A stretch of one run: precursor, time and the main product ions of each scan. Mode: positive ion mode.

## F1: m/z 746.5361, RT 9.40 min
<peaks>
738.509;12
737.511;29
735.497;7
680.469;10
679.465;36
677.445;8
622.428;9
621.422;50
564.383;24
563.382;57
545.376;8
506.338;18
505.338;58
448.299;18
447.296;75
390.258;13
389.253;50
371.244;13
337.109;7
331.211;22
313.200;23
291.219;10
255.160;12
233.177;41
215.149;9
186.126;17
176.137;10
175.134;73
157.124;26
157.104;20
117.092;100
115.076;17
108.087;7
99.081;18
87.044;12
81.031;8
</peaks>

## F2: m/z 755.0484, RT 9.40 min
<peaks>
738.515;21
737.503;32
680.471;17
679.467;52
622.430;28
621.423;69
603.413;14
564.380;25
563.381;86
561.368;13
506.340;25
505.339;81
503.321;16
448.300;29
447.296;98
445.288;15
429.290;15
390.260;19
389.256;100
371.247;21
331.213;33
313.200;31
291.221;15
244.169;20
233.177;46
215.147;32
206.141;16
186.126;57
175.134;97
157.123;43
157.104;46
137.108;15
118.097;13
117.092;100
115.076;14
99.082;23
</peaks>

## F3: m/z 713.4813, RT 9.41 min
<peaks>
713.481;100
711.424;1
710.488;1
691.468;1
690.983;2
690.480;2
679.458;2
622.420;1
621.424;2
563.376;1
505.339;2
447.296;1
417.247;1
389.254;1
359.204;1
341.194;1
338.115;1
337.109;2
331.212;1
319.220;1
233.176;1
203.128;1
200.124;1
175.132;1
157.124;1
117.092;1
115.076;1
99.080;1
87.044;3
81.030;1
</peaks>

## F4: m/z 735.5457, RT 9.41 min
<peaks>
554.517;5
483.354;6
367.273;12
337.108;13
309.232;9
291.219;15
251.186;8
233.176;37
231.162;5
215.166;7
195.150;10
184.076;7
176.137;6
175.135;76
173.119;6
166.131;18
159.140;11
158.128;5
157.123;45
137.108;48
118.097;10
117.091;100
116.080;5
115.076;60
108.087;79
101.097;9
99.081;39
87.045;27
79.064;7
</peaks>

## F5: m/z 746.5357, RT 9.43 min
<peaks>
738.513;15
737.507;35
680.467;15
679.466;38
677.450;11
622.426;14
621.424;51
564.386;18
563.381;54
561.361;11
506.342;16
505.338;66
503.323;11
487.328;10
448.299;16
447.297;76
445.283;14
429.285;12
390.256;17
389.255;70
371.244;19
331.212;31
313.202;22
291.219;11
255.159;10
233.177;37
215.148;12
186.126;30
175.134;72
157.122;30
157.106;25
117.092;100
115.075;28
108.086;15
99.081;18
87.045;9
</peaks>

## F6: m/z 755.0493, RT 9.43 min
<peaks>
738.511;19
737.506;49
680.469;15
679.465;47
622.428;23
621.423;66
564.387;22
563.381;78
561.359;12
506.343;33
505.337;95
503.325;19
448.298;23
447.296;100
445.280;13
390.258;16
389.254;82
371.246;15
331.211;35
313.200;24
291.217;16
255.159;15
244.167;14
233.178;50
215.148;24
186.125;54
175.134;87
157.123;32
157.104;47
117.091;83
115.076;22
108.086;14
99.081;18
</peaks>

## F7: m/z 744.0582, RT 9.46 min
<peaks>
738.516;17
737.508;30
680.468;13
679.465;55
677.446;12
622.429;18
621.423;61
619.408;13
564.388;17
563.381;72
561.363;18
506.342;15
505.338;90
503.322;15
448.298;20
447.295;100
445.283;19
429.286;12
390.257;18
389.255;90
387.239;20
371.242;16
331.210;33
313.201;25
291.219;16
255.159;12
233.177;34
186.125;29
175.134;76
157.123;33
157.105;32
117.091;92
115.076;61
108.087;17
99.081;32
87.044;14
</peaks>

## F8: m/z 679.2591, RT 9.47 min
<peaks>
677.471;6
367.149;3
366.141;21
365.138;100
338.111;7
337.107;45
</peaks>

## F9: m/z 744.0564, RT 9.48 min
<peaks>
742.503;32
738.511;14
737.507;31
680.469;18
679.467;51
677.450;13
622.431;16
621.425;61
619.405;20
564.380;16
563.381;66
561.369;23
506.343;23
505.339;72
503.324;31
448.299;15
447.297;88
445.281;25
390.259;15
389.256;88
387.238;28
371.245;24
331.213;27
313.204;31
291.220;13
255.157;16
233.178;37
186.126;24
175.134;78
157.122;40
157.106;32
117.092;100
115.076;70
108.085;16
99.081;32
81.032;15
</peaks>

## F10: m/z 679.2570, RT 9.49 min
<peaks>
677.479;2
367.147;4
366.143;21
365.140;100
338.110;11
337.108;49
</peaks>

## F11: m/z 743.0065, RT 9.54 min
<peaks>
743.004;100
737.509;5
735.484;2
720.006;3
719.491;4
679.464;5
677.451;2
621.426;5
619.408;3
563.381;5
561.367;4
505.336;8
504.326;2
503.325;6
447.296;6
445.280;7
389.254;7
387.236;8
369.227;2
341.194;2
329.192;3
313.197;2
311.187;3
233.175;5
175.136;9
173.119;2
157.122;5
157.103;3
156.095;2
117.091;12
116.080;2
115.077;17
99.080;4
97.066;3
87.044;6
81.031;4
</peaks>

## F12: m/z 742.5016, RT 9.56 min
<peaks>
742.501;100
738.513;1
737.513;2
720.505;2
720.000;2
719.498;2
679.469;2
677.452;1
621.424;2
564.387;1
563.382;2
533.334;1
505.337;2
503.319;1
475.291;2
447.294;2
445.283;1
417.247;1
389.252;1
387.242;2
359.206;1
341.199;1
337.112;2
331.209;1
233.178;2
200.123;1
175.133;2
157.124;1
157.106;1
145.085;1
117.093;2
115.076;4
99.081;1
97.066;1
87.045;5
81.032;1
</peaks>

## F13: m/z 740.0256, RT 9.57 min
<peaks>
737.505;87
719.992;39
719.487;60
679.463;32
621.422;43
621.380;21
592.379;17
591.367;28
563.385;37
561.361;20
533.336;25
505.336;32
475.287;39
448.296;19
447.298;40
417.251;48
365.139;30
359.207;19
337.101;33
319.211;30
261.107;19
233.174;35
200.123;47
175.134;33
173.119;19
157.123;50
145.089;25
117.091;46
115.074;41
99.080;21
87.044;100
</peaks>

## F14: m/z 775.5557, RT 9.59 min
<peaks>
738.509;15
737.500;28
680.465;14
679.468;48
622.426;22
621.426;55
619.407;14
564.385;21
563.385;48
545.356;9
506.342;24
505.338;78
487.327;8
448.297;15
447.295;72
429.285;13
390.257;12
389.255;61
371.237;12
337.107;9
331.215;20
313.203;18
291.215;17
244.170;9
234.181;8
233.177;37
215.147;9
186.126;28
175.135;83
157.123;42
157.106;28
117.092;100
115.076;29
108.087;19
99.081;29
87.045;9
</peaks>

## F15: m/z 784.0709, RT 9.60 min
<peaks>
738.511;22
737.508;46
680.470;26
679.465;65
622.428;24
621.422;71
619.409;11
564.386;21
563.383;69
561.362;13
506.341;22
505.338;68
503.321;17
448.303;24
447.294;77
429.286;16
389.255;73
371.245;17
337.109;12
331.210;25
313.202;25
302.210;10
291.221;14
273.191;11
255.155;13
233.176;47
215.147;33
197.114;11
186.126;33
176.138;12
175.133;64
157.123;32
157.105;50
117.092;100
115.076;18
99.080;20
</peaks>

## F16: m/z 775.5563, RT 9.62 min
<peaks>
738.509;17
737.505;41
680.467;20
679.464;48
677.445;11
622.427;19
621.422;64
564.385;26
563.382;68
561.367;14
506.342;23
505.338;76
503.322;11
448.301;20
447.296;83
445.282;15
429.287;15
390.258;19
389.253;70
387.239;11
331.212;31
313.201;18
291.217;15
244.166;10
233.176;46
215.148;14
186.125;27
176.138;11
175.135;86
157.123;41
157.104;31
117.091;100
115.075;27
108.086;13
99.081;31
87.045;10
</peaks>

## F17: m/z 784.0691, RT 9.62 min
<peaks>
738.513;28
737.508;53
680.468;29
679.465;73
622.427;25
621.423;80
619.404;18
564.382;33
563.381;85
506.341;25
505.340;100
503.323;18
448.301;25
447.296;99
445.277;14
429.284;15
390.256;16
389.255;75
371.241;19
331.214;31
313.201;27
302.210;15
291.219;18
273.188;23
255.159;12
244.167;23
233.175;47
215.149;36
186.126;56
175.134;97
157.123;55
157.104;55
117.092;96
115.075;43
108.088;14
99.080;23
</peaks>

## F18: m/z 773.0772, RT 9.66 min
<peaks>
771.525;16
738.509;16
737.505;44
680.470;16
679.466;53
622.422;17
621.423;53
619.406;12
564.385;19
563.379;69
561.365;16
506.344;17
505.339;78
503.325;13
448.300;17
447.296;85
445.280;22
429.284;11
390.256;14
389.253;74
371.243;15
331.212;31
313.202;22
291.219;14
255.159;11
233.177;42
186.126;34
175.134;77
157.123;31
157.105;34
117.091;100
115.076;40
108.086;14
99.080;20
87.043;13
81.031;12
</peaks>

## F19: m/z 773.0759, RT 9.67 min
<peaks>
771.524;37
738.514;16
737.508;42
680.464;19
679.465;51
677.446;13
622.427;17
621.422;70
619.405;14
564.383;18
563.380;70
561.366;23
506.340;16
505.338;86
503.321;20
448.301;19
447.296;83
445.279;20
390.257;16
389.254;81
387.238;21
371.242;16
331.213;26
313.200;28
291.218;12
255.157;12
233.175;41
186.125;22
175.134;75
157.123;43
157.104;32
117.091;100
115.075;52
108.086;15
99.081;34
87.044;14
</peaks>

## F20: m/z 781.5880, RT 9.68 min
<peaks>
738.512;24
737.507;52
680.469;17
679.463;71
677.448;12
622.425;24
621.423;73
619.408;12
564.383;24
563.379;89
561.365;22
506.343;22
505.338;100
503.324;19
448.299;19
447.296;95
445.279;22
390.258;13
389.253;71
387.237;19
371.241;21
331.211;31
313.203;28
291.220;14
244.163;10
233.175;33
215.147;22
186.125;51
175.135;78
157.121;26
157.105;35
156.095;10
117.091;77
115.076;42
99.081;27
87.044;14
</peaks>

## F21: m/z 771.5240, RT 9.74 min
<peaks>
771.523;100
749.016;2
738.515;2
737.509;6
680.469;2
679.467;4
622.420;3
621.427;6
619.405;2
564.386;3
563.379;7
561.366;2
506.350;2
505.343;5
503.330;2
447.296;7
445.282;3
417.249;3
389.255;5
387.238;4
371.236;2
337.106;2
331.210;2
313.205;2
311.187;2
261.168;1
233.177;4
186.125;2
185.117;2
175.133;4
157.122;5
137.109;2
117.092;8
115.075;6
99.082;3
87.044;5
</peaks>

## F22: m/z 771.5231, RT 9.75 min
<peaks>
771.524;100
749.024;2
738.512;1
737.512;3
680.468;1
679.459;3
622.432;1
621.422;3
563.381;3
561.360;1
533.339;2
505.343;4
503.324;2
475.295;2
448.297;1
447.297;6
445.280;3
418.249;1
417.249;2
390.257;1
389.253;4
337.107;2
331.209;1
233.176;2
203.129;1
200.124;1
186.125;1
185.119;2
175.134;4
157.122;3
157.106;3
117.092;5
115.077;4
101.097;1
99.081;2
87.045;5
</peaks>

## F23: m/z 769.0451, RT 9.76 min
<peaks>
765.510;22
749.022;32
748.532;38
737.493;20
679.461;28
622.432;18
621.418;26
563.379;20
533.334;25
505.341;19
475.283;23
417.253;32
389.252;16
365.143;18
341.197;18
337.108;43
331.213;22
261.166;26
229.137;22
203.129;28
200.124;36
175.135;64
157.123;56
117.092;67
115.076;70
108.087;21
87.044;100
</peaks>

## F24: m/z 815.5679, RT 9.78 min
<peaks>
815.568;100
813.091;1
796.557;1
795.551;2
739.511;1
738.518;1
737.510;3
680.475;1
679.463;3
622.420;2
621.425;3
564.385;1
563.382;4
561.365;1
506.339;1
505.340;4
448.301;1
447.296;4
429.287;1
390.259;1
389.255;3
337.108;2
331.212;1
313.200;1
273.191;1
244.172;1
233.176;2
215.148;1
186.125;3
176.138;1
175.135;3
157.123;2
157.104;2
117.091;4
115.075;1
99.081;1
</peaks>

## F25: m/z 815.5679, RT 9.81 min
<peaks>
815.568;100
796.550;1
795.548;2
738.510;1
737.506;3
680.464;2
679.466;4
622.421;1
621.423;4
564.386;1
563.380;4
561.370;1
506.338;1
505.338;4
503.320;1
487.332;1
448.299;1
447.295;5
429.283;1
389.254;4
371.243;1
337.109;1
331.215;1
313.202;1
291.220;1
255.159;1
233.177;2
215.145;1
186.123;3
175.134;3
157.124;2
157.105;2
117.091;4
115.075;1
99.081;1
87.044;1
</peaks>

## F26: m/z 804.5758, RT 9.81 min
<peaks>
802.895;43
796.552;22
795.551;40
738.509;22
737.508;44
680.473;18
679.469;59
622.430;25
621.425;67
619.406;16
564.385;24
563.378;87
561.370;18
506.342;23
505.337;67
448.299;25
447.295;83
445.280;14
390.259;23
389.256;85
387.238;16
371.243;29
331.213;29
313.202;25
291.220;19
233.177;52
215.146;15
206.142;16
186.126;57
176.139;15
175.134;100
157.122;42
157.108;33
117.092;97
115.076;40
99.081;36
</peaks>

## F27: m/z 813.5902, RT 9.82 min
<peaks>
796.552;16
795.549;35
738.509;15
737.505;53
680.465;26
679.464;64
622.426;33
621.422;84
619.408;12
564.384;30
563.382;100
561.362;13
506.340;26
505.339;91
503.322;16
448.299;27
447.297;95
445.284;13
390.255;17
389.254;87
371.243;15
331.213;23
313.199;30
291.220;14
273.190;15
244.166;13
233.176;57
215.148;29
186.125;37
175.134;70
157.123;36
157.104;45
117.091;70
115.076;23
99.080;30
87.045;14
</peaks>

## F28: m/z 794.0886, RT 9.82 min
<peaks>
792.540;11
612.417;6
554.375;7
496.334;6
483.353;7
467.815;7
447.285;8
438.296;9
425.319;8
409.268;5
389.254;6
367.275;17
349.254;7
337.105;20
309.230;7
292.223;5
291.219;9
233.176;57
231.158;7
215.162;15
206.142;6
204.154;6
176.136;10
175.134;90
175.107;6
173.117;6
166.131;22
157.124;43
137.108;16
118.097;9
117.091;100
115.076;46
108.086;79
101.096;10
99.081;38
87.043;37
</peaks>

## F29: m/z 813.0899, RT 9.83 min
<peaks>
796.550;20
795.548;28
738.510;28
737.509;57
680.468;26
679.465;74
622.427;31
621.422;81
619.403;13
564.383;29
563.379;100
561.366;16
545.371;13
506.340;37
505.337;77
503.324;13
448.299;16
447.297;87
445.279;17
390.258;18
389.255;72
387.239;13
371.240;18
337.105;14
331.211;24
313.202;24
291.221;14
244.168;21
233.176;33
215.146;25
186.125;47
175.133;81
157.105;51
117.091;85
115.076;26
99.081;34
</peaks>

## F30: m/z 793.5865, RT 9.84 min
<peaks>
737.495;4
679.469;5
563.379;4
525.353;5
505.349;6
483.362;8
425.314;11
380.246;6
367.273;10
349.262;11
337.108;14
309.232;14
291.218;9
234.176;4
233.176;39
231.159;9
215.166;5
204.156;7
195.150;4
176.139;8
175.133;89
173.117;7
166.130;25
159.139;14
157.123;47
137.108;41
118.095;5
117.091;100
116.080;5
115.076;61
108.086;67
101.096;9
99.081;40
97.065;9
87.043;37
81.071;9
</peaks>

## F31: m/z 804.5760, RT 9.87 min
<peaks>
802.897;23
801.051;20
796.554;15
795.549;43
738.513;21
737.507;49
680.471;18
679.464;66
622.426;24
621.422;70
564.383;24
563.379;72
561.363;19
506.342;25
505.338;98
503.324;22
448.299;19
447.294;93
445.282;26
390.258;17
389.253;76
387.237;20
371.243;17
331.214;32
313.201;26
291.218;18
233.177;49
215.147;15
186.126;28
175.134;80
157.122;48
157.105;36
117.091;100
115.076;49
99.080;28
87.044;16
</peaks>

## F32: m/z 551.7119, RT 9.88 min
<peaks>
551.710;100
505.342;7
483.229;4
447.297;8
423.191;6
389.254;5
309.098;3
307.107;9
305.096;4
290.156;4
249.064;9
247.049;3
232.120;4
209.032;7
209.003;4
204.095;4
203.114;3
203.091;3
183.076;4
175.070;4
174.074;6
160.982;3
155.082;6
155.056;4
</peaks>

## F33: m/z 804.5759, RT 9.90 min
<peaks>
802.889;22
802.048;24
801.547;56
801.045;69
795.548;38
738.512;19
737.503;48
680.473;23
679.463;72
622.426;22
621.422;58
619.405;23
564.388;22
563.379;70
561.361;24
506.342;23
505.337;89
503.324;23
447.295;99
445.278;24
390.256;19
389.255;78
387.239;21
331.212;35
313.197;22
233.176;49
215.147;17
186.125;48
175.134;79
157.123;43
157.105;35
117.091;100
115.075;59
108.087;18
99.080;31
87.044;17
</peaks>

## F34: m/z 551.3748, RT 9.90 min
<peaks>
551.377;100
549.373;4
505.338;6
447.298;5
423.196;4
389.258;5
365.145;5
347.140;3
338.109;4
307.108;4
305.095;3
261.131;3
249.064;9
247.046;4
233.116;5
232.116;7
203.096;4
175.070;3
174.072;12
99.081;4
</peaks>

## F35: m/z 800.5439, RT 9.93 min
<peaks>
800.542;100
795.543;7
738.514;4
737.509;8
680.471;4
679.468;11
622.420;5
621.423;10
564.387;4
563.381;13
561.363;4
506.345;3
505.338;12
503.323;6
475.289;3
447.297;16
445.283;7
417.251;3
389.253;11
387.238;4
371.241;4
337.109;5
331.215;4
329.197;3
313.200;4
233.176;7
200.123;4
186.123;6
175.132;16
157.121;8
157.105;5
117.092;15
115.076;8
108.085;5
99.080;7
87.045;10
</peaks>

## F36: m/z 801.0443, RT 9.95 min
<peaks>
801.045;100
799.532;3
795.545;7
778.049;3
738.511;3
737.505;8
680.469;3
679.464;8
622.427;2
621.427;8
619.403;3
564.383;3
563.377;8
561.360;3
505.339;9
503.317;4
448.301;4
447.299;14
445.281;6
417.248;3
389.255;6
387.243;3
337.110;3
331.210;3
319.216;3
313.202;4
291.220;3
233.176;6
186.127;5
175.133;10
157.123;7
157.106;4
117.091;9
115.075;10
99.081;6
87.046;4
</peaks>

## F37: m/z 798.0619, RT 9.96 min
<peaks>
795.545;44
778.018;25
737.511;40
679.467;41
641.434;20
621.425;23
591.367;46
563.383;38
533.334;26
525.353;25
505.341;30
496.332;36
475.288;41
467.307;24
447.296;32
438.287;22
429.290;19
417.249;38
409.265;19
337.104;33
313.206;27
291.218;29
234.182;22
233.177;41
203.128;37
200.122;25
186.124;39
175.133;55
166.128;27
157.124;100
117.092;88
115.076;80
108.089;24
101.097;19
99.080;34
87.043;53
</peaks>

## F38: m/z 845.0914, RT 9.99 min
<peaks>
845.091;100
843.578;7
841.943;1
795.563;2
739.503;1
738.511;2
737.500;3
680.467;2
679.464;4
677.450;1
623.433;1
622.427;3
621.425;6
564.378;2
563.383;6
506.343;2
505.333;3
503.322;1
447.293;4
389.252;4
338.109;2
337.105;3
331.204;1
313.202;1
291.214;1
244.170;1
233.178;3
215.147;1
186.126;2
175.134;3
157.106;2
117.091;5
115.077;1
99.081;3
87.047;1
81.033;1
</peaks>

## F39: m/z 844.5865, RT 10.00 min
<peaks>
844.588;100
842.107;1
796.552;1
795.550;2
738.512;1
737.503;3
735.503;1
680.470;1
679.466;3
677.442;1
622.425;2
621.420;4
564.386;2
563.379;4
506.346;1
505.338;5
448.300;2
447.296;4
390.262;1
389.255;3
371.246;1
337.108;2
313.204;1
291.217;1
273.190;1
244.168;2
233.178;2
215.147;2
197.119;1
186.125;4
175.134;3
157.122;2
157.106;2
117.091;3
115.076;1
99.080;2
</peaks>

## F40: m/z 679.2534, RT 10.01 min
<peaks>
367.147;3
366.141;22
365.139;100
338.110;10
337.106;47
</peaks>

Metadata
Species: Homo sapiens
Instrument: maXis
Preparation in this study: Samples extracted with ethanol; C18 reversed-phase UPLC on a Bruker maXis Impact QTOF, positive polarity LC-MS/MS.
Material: feces
Clinical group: healthy late preterm infant
Method: C18 RP-UPLC maXis Impact positive mode
Accession: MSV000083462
